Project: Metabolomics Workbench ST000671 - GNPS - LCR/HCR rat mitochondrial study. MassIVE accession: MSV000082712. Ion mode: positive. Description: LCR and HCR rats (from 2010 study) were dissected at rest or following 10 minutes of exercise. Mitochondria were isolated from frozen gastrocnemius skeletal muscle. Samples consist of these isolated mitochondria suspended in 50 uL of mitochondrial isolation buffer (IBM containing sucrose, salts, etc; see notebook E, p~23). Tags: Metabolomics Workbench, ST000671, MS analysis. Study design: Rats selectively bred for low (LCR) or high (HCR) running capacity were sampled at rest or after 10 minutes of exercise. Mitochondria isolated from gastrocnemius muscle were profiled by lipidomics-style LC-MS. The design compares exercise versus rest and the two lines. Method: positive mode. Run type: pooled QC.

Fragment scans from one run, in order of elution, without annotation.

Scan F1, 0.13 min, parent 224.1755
#|M/Z|relative abundance
1|182.1252|100

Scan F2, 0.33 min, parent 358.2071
#|M/Z|relative abundance
1|177.1060|5
2|341.0993|18
3|341.1815|100
4|358.2081|52

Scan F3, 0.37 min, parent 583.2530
#|M/Z|relative abundance
1|112.8919|5
2|136.9390|11
3|138.9387|17
4|218.9445|5
5|220.9456|7
6|222.9844|10
7|288.7928|18
8|292.8770|4
9|297.1161|10
10|302.9446|13
11|310.8474|9
12|318.9165|15
13|320.9107|3
14|320.9184|7
15|387.1161|7
16|400.9108|3
17|402.9212|5
18|418.9039|4
19|482.9160|13
20|484.7418|15
21|500.9018|11
22|583.2514|100

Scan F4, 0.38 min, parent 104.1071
#|M/Z|relative abundance
1|58.0661|26
2|59.0731|1
3|60.0800|26
4|104.1037|100

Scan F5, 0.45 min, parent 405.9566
#|M/Z|relative abundance
1|105.0711|23
2|122.0615|5
3|346.0190|100
4|388.1827|53
5|389.1931|34
6|405.9530|72

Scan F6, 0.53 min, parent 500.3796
#|M/Z|relative abundance
1|105.0722|12
2|114.0881|6
3|125.1115|13
4|483.3380|38
5|483.3527|100

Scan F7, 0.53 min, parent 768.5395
#|M/Z|relative abundance
1|376.2604|100
2|393.2874|51
3|751.5115|9
4|768.5377|17

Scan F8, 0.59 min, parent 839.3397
#|M/Z|relative abundance
1|425.1396|24
2|453.1653|95
3|463.3641|100
4|464.3660|68
5|464.3973|2
6|839.3444|54

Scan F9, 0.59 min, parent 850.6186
#|M/Z|relative abundance
1|376.2594|16
2|475.3638|100
3|790.4528|4
4|850.6151|25

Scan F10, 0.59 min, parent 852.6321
#|M/Z|relative abundance
1|102.1256|4
2|377.2521|3
3|437.1883|6
4|438.1948|3
5|463.3616|4
6|475.3644|10
7|476.3696|19
8|477.3787|100
9|852.6211|22

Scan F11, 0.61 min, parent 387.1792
#|M/Z|relative abundance
1|105.0722|70
2|121.0666|23
3|267.1183|15
4|267.1339|4
5|387.1844|100

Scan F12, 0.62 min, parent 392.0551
#|M/Z|relative abundance
1|149.0198|4
2|271.9363|11
3|374.2555|6
4|376.2512|36
5|376.2682|100

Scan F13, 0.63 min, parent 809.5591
#|M/Z|relative abundance
1|377.2527|7
2|434.3130|100
3|809.5551|12

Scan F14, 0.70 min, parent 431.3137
#|M/Z|relative abundance
1|119.0851|1
2|367.3006|4
3|370.9478|1
4|377.2868|1
5|395.2894|21
6|413.2960|6
7|413.3161|2
8|431.3152|100

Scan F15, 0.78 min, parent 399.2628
#|M/Z|relative abundance
1|88.1204|2
2|213.0537|4
3|256.9686|40
4|312.1561|7
5|338.9683|100
6|339.0103|2

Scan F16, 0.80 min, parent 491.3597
#|M/Z|relative abundance
1|100.1090|9
2|308.1913|28
3|368.9899|12
4|374.2419|8
5|392.2523|45
6|491.3665|100

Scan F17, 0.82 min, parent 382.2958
#|M/Z|relative abundance
1|113.1079|12
2|260.9619|14
3|284.0225|5
4|302.0323|34
5|346.0053|16
6|346.0250|100

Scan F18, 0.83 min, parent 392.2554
#|M/Z|relative abundance
1|271.9451|49
2|308.1980|3
3|332.0480|23
4|374.2425|36
5|392.2503|100

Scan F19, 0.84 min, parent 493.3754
#|M/Z|relative abundance
1|102.1314|8
2|373.0708|3
3|493.3752|100

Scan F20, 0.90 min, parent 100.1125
#|M/Z|relative abundance
1|53.0412|3
2|53.0459|4
3|55.0581|96
4|83.0869|100
5|100.1140|79

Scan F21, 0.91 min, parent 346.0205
#|M/Z|relative abundance
1|70.0644|5
2|214.0538|14
3|302.0221|8
4|329.0057|15
5|346.0223|100

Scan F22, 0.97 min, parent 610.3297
#|M/Z|relative abundance
1|393.1393|2
2|511.2115|11
3|511.2375|7
4|610.3280|100

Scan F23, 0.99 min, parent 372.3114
#|M/Z|relative abundance
1|85.0303|24
2|98.9873|3
3|327.0173|10
4|355.1144|32
5|372.3154|100

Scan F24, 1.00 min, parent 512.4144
#|M/Z|relative abundance
1|215.0496|3
2|327.1986|37
3|394.1504|32
4|495.3884|16
5|512.4104|100

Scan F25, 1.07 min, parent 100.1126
#|M/Z|relative abundance
1|55.0578|94
2|58.0656|5
3|83.0877|100
4|100.1147|99

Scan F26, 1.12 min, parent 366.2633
#|M/Z|relative abundance
1|88.0780|19
2|88.1126|100
3|279.0919|2

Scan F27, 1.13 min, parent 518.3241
#|M/Z|relative abundance
1|86.0977|4
2|184.0706|6
3|500.3085|38
4|518.3209|100

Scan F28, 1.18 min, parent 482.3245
#|M/Z|relative abundance
1|104.1104|2
2|184.0748|18
3|464.2994|7
4|465.3518|10
5|482.3272|100

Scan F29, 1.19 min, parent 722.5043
#|M/Z|relative abundance
1|133.0810|9
2|705.4791|100

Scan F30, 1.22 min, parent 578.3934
#|M/Z|relative abundance
1|184.0724|15
2|502.3299|4
3|520.3405|100
4|578.3976|32

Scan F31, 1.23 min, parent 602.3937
#|M/Z|relative abundance
1|104.1096|2
2|184.0720|12
3|526.3214|10
4|544.3377|100
5|602.3894|10

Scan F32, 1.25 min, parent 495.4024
#|M/Z|relative abundance
1|104.1092|11
2|184.0719|80
3|184.0893|33
4|185.0773|44
5|477.3211|100
6|495.4068|48

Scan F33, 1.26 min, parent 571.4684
#|M/Z|relative abundance
1|184.0752|100
2|553.3233|22
3|553.3564|66

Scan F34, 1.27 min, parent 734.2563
#|M/Z|relative abundance
1|557.1613|3
2|616.1759|100
3|674.2005|14
4|674.2300|26
5|674.2504|4
6|734.2537|16

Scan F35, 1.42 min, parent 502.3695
#|M/Z|relative abundance
1|133.0865|3
2|133.1036|3
3|157.0998|5
4|161.1428|3
5|173.1273|3
6|191.1900|3
7|203.1765|5
8|247.1977|7
9|291.2327|5
10|313.2729|17
11|315.1755|3
12|330.2788|14
13|359.2091|15
14|361.2746|100
15|441.2390|9
16|443.2677|33
17|466.3635|5
18|467.3088|5
19|484.2613|6
20|484.2844|61
21|485.3260|9
22|485.3448|38

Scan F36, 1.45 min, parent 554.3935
#|M/Z|relative abundance
1|184.0734|21
2|478.3268|3
3|496.3411|100
4|554.3947|25

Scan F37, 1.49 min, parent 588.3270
#|M/Z|relative abundance
1|100.1125|3
2|489.2315|16
3|489.2462|4
4|588.3358|100

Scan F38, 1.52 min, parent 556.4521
#|M/Z|relative abundance
1|104.1117|6
2|177.1095|5
3|184.0684|3
4|184.0769|6
5|262.0840|3
6|371.2397|8
7|379.2947|4
8|391.3518|13
9|415.2995|5
10|467.3739|3
11|467.3912|3
12|480.3414|3
13|485.3930|2
14|485.4241|4
15|497.3435|21
16|498.3474|100
17|503.4042|17
18|503.4206|10
19|521.4209|86
20|526.3071|27
21|539.4291|46
22|556.4514|58

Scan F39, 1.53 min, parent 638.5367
#|M/Z|relative abundance
1|100.1127|15
2|104.1066|5
3|162.9511|3
4|184.0699|25
5|184.0851|6
6|419.1752|14
7|478.2559|34
8|496.3362|57
9|496.3560|30
10|518.3304|20
11|534.2757|37
12|534.2957|100
13|534.3060|36
14|560.3695|37
15|578.2937|32
16|578.3463|11
17|578.3887|16
18|580.3575|27

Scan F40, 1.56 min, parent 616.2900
#|M/Z|relative abundance
1|498.1553|11
2|518.3373|11
3|534.3232|35
4|557.1469|82
5|557.1643|100
6|557.1827|29

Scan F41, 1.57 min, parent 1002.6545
#|M/Z|relative abundance
1|496.3463|14
2|518.3293|3
3|534.3183|1
4|616.1602|1
5|754.9880|3
6|991.6532|14
7|1002.6542|100

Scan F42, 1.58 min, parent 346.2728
#|M/Z|relative abundance
1|72.0813|4
2|80.9747|5
3|98.9852|42
4|154.0274|6
5|157.0957|4
6|171.0071|7
7|174.9920|18
8|176.9892|9
9|194.0309|6
10|196.0386|5
11|198.0217|4
12|214.0527|14
13|240.0202|4
14|250.9931|10
15|251.0066|7
16|252.9977|35
17|258.0410|16
18|284.0230|21
19|302.0352|22
20|328.0009|5
21|329.0077|100
22|346.2676|16

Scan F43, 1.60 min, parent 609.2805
#|M/Z|relative abundance
1|104.1051|9
2|416.1561|3
3|446.1592|6
4|478.3279|1
5|493.2398|16
6|496.3317|3
7|496.3481|8
8|522.3447|2
9|522.3564|2
10|522.3671|9
11|549.2671|22
12|574.4586|5
13|609.2895|100

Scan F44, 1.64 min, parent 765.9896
#|M/Z|relative abundance
1|104.1036|6
2|459.2483|30
3|518.3201|100
4|580.5416|4
5|765.9843|35

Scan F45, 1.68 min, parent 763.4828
#|M/Z|relative abundance
1|104.1067|5
2|478.3292|6
3|515.3207|4
4|515.8068|4
5|600.2196|3
6|616.1785|48
7|616.2235|1
8|703.3088|3
9|763.4812|100

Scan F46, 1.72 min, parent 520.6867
#|M/Z|relative abundance
1|83.0883|4
2|86.0973|4
3|100.1129|10
4|104.1086|19
5|125.0015|5
6|184.0730|100
7|315.2734|3
8|460.2511|15
9|461.2547|54
10|502.3343|35
11|502.4010|20
12|503.2169|4
13|503.2416|10
14|503.3150|3
15|503.4081|12
16|504.3445|7

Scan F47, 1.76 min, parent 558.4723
#|M/Z|relative abundance
1|104.1073|10
2|165.1591|17
3|189.1577|10
4|207.1710|2
5|253.2551|10
6|281.2473|100
7|299.2568|13
8|299.2731|5
9|317.2704|88
10|417.3116|12
11|469.4042|16
12|498.2487|13
13|505.4323|7
14|523.4183|3
15|523.4422|64
16|541.4565|58
17|541.4778|7
18|558.4650|79

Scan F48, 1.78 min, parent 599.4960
#|M/Z|relative abundance
1|59.0605|2
2|319.1943|100
3|599.4969|34

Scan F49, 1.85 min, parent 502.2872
#|M/Z|relative abundance
1|441.2433|11
2|443.2559|92
3|443.2803|22
4|459.2484|90
5|485.3363|13
6|502.2822|100

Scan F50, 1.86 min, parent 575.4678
#|M/Z|relative abundance
1|59.0630|13
2|59.0727|3
3|100.1162|4
4|121.1009|5
5|279.2454|6
6|305.2508|4
7|539.4503|19
8|557.4376|10
9|557.4646|23
10|575.4689|100

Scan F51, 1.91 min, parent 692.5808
#|M/Z|relative abundance
1|100.1133|49
2|184.0742|4
3|632.3144|16
4|692.5889|100

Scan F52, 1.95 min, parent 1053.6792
#|M/Z|relative abundance
1|473.2691|7
2|532.3392|16
3|544.3241|3
4|544.3510|15
5|1053.6920|100

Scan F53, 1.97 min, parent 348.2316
#|M/Z|relative abundance
1|98.9848|29
2|119.0841|67
3|176.9865|17
4|176.9927|15
5|252.9924|20
6|331.0058|100
7|331.1974|14

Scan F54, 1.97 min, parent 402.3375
#|M/Z|relative abundance
1|55.0568|5
2|83.0867|7
3|100.1106|65
4|342.1061|14
5|402.3351|100

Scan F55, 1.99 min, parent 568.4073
#|M/Z|relative abundance
1|104.1077|2
2|184.0735|14
3|492.3473|4
4|510.3578|100
5|568.4086|30

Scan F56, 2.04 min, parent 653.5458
#|M/Z|relative abundance
1|59.0590|1
2|59.0651|1
3|571.3486|2
4|653.5408|100

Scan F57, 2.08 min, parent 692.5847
#|M/Z|relative abundance
1|100.1068|10
2|612.5147|9
3|632.4363|16
4|692.5840|100

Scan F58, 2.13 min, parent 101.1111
#|M/Z|relative abundance
1|55.0562|10
2|56.0632|25
3|59.0617|4
4|59.0702|3
5|84.0930|26
6|101.1104|100

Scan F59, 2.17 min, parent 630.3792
#|M/Z|relative abundance
1|100.1117|6
2|119.0846|6
3|307.1165|3
4|397.1813|12
5|411.1860|7
6|518.9988|5
7|531.2662|17
8|570.2524|8
9|630.3760|100

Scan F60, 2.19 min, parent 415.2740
#|M/Z|relative abundance
1|295.1909|100
2|313.2075|3
3|355.2156|27
4|355.2522|17
5|415.2697|7

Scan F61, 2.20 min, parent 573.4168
#|M/Z|relative abundance
1|317.1842|3
2|453.1913|100
3|513.1937|18
4|513.2505|2
5|573.4227|70

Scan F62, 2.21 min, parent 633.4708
#|M/Z|relative abundance
1|377.1937|15
2|573.4188|100
3|616.1519|5

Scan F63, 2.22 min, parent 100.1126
#|M/Z|relative abundance
1|55.0572|95
2|83.0867|88
3|100.1146|100
